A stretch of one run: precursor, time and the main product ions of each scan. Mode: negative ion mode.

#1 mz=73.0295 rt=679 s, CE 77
73.0296(100)

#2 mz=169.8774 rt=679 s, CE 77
169.8767(100) | 120.6344(9) | 124.3612(9) | 124.0437(9)

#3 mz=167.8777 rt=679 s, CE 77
167.8778(100) | 42.7046(9) | 142.4750(9) | 87.6992(8) | 149.2379(8) | 42.5620(8)

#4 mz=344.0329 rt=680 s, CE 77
128.0356(100) | 165.9910(91) | 334.0707(75) | 254.0579(73) | 125.9491(72) | 306.7994(71) | 63.9984(65)

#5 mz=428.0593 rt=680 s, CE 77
78.9591(100) | 134.0476(20) | 346.0551(13) | 96.9700(13) | 211.0020(9) | 65.9266(7) | 77.8707(7) | 84.8865(7)

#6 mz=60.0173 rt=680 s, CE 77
60.0173(100)

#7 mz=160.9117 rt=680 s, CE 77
160.9114(100) | 42.3891(18) | 63.0384(17) | 42.7941(17) | 143.5562(16)

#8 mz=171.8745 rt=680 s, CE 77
171.8746(100) | 81.3912(25) | 50.3904(24) | 41.6426(24) | 56.8054(23)

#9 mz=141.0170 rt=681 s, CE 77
59.0139(100)

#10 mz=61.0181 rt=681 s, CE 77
61.0181(100)

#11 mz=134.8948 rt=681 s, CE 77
134.8948(100) | 99.9259(14) | 62.0939(1)

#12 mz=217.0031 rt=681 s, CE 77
59.0139(100) | 174.9927(29) | 217.0018(7) | 50.9075(5)

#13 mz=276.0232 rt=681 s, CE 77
171.0090(100) | 168.9932(87) | 229.0141(72) | 185.0258(34) | 226.9980(33) | 186.8421(26)

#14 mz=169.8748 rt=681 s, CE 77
169.8766(100) | 134.4138(17) | 130.4266(13) | 163.8583(12)

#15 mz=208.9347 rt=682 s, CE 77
98.7544(100) | 93.1877(83) | 94.7170(83) | 130.6165(83) | 61.0209(78)

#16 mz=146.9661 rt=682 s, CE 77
61.9885(100)

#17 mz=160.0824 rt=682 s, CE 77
160.0826(100) | 98.0625(43) | 143.0567(27) | 115.0892(13) | 85.0595(13) | 74.0159(9) | 70.0404(8) | 117.9289(8) | 113.0738(6) | 94.9625(5) | 106.8940(5) | 135.1287(5)

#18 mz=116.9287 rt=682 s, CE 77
116.9287(100) | 99.9259(36) | 73.0296(6) | 88.4244(2) | 52.5625(2) | 44.6886(2) | 56.6056(2) | 44.3988(2)

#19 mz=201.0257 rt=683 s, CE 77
59.0139(100) | 157.0360(5) | 121.9729(5)

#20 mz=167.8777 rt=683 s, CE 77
167.8778(100) | 77.0800(16) | 60.6545(15) | 57.3551(15) | 121.3041(15) | 114.3842(14)

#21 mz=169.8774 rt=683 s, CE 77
169.8766(100) | 55.7209(17) | 83.8240(17) | 47.7122(16) | 52.6766(16) | 85.3537(15) | 47.7450(15)

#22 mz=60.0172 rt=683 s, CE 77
60.0173(100)

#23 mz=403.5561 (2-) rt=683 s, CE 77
134.0469(100) | 158.9262(74) | 379.3752(58) | 211.0006(55) | 632.4543(46)

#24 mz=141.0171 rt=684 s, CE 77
59.0139(100)

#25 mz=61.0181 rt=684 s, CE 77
61.0181(100)

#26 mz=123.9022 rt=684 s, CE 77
123.9024(100) | 66.0350(9) | 41.0144(8) | 40.7069(7)

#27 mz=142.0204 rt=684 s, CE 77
59.0140(100) | 60.0173(89) | 62.9489(16) | 50.9087(15)

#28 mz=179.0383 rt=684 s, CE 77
59.1817(100) | 78.4798(96) | 40.9406(93) | 41.5179(89) | 55.4642(87) | 52.9505(87)

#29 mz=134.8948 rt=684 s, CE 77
134.8949(100) | 99.9259(10)

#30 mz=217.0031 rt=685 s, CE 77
59.0139(100) | 174.9922(28) | 217.0027(7) | 67.9249(5) | 120.8339(4)

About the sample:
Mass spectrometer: Thermo Orbitrap Exploris 240
Run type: pooled QC
Sample: material: Bacterial cells
Project: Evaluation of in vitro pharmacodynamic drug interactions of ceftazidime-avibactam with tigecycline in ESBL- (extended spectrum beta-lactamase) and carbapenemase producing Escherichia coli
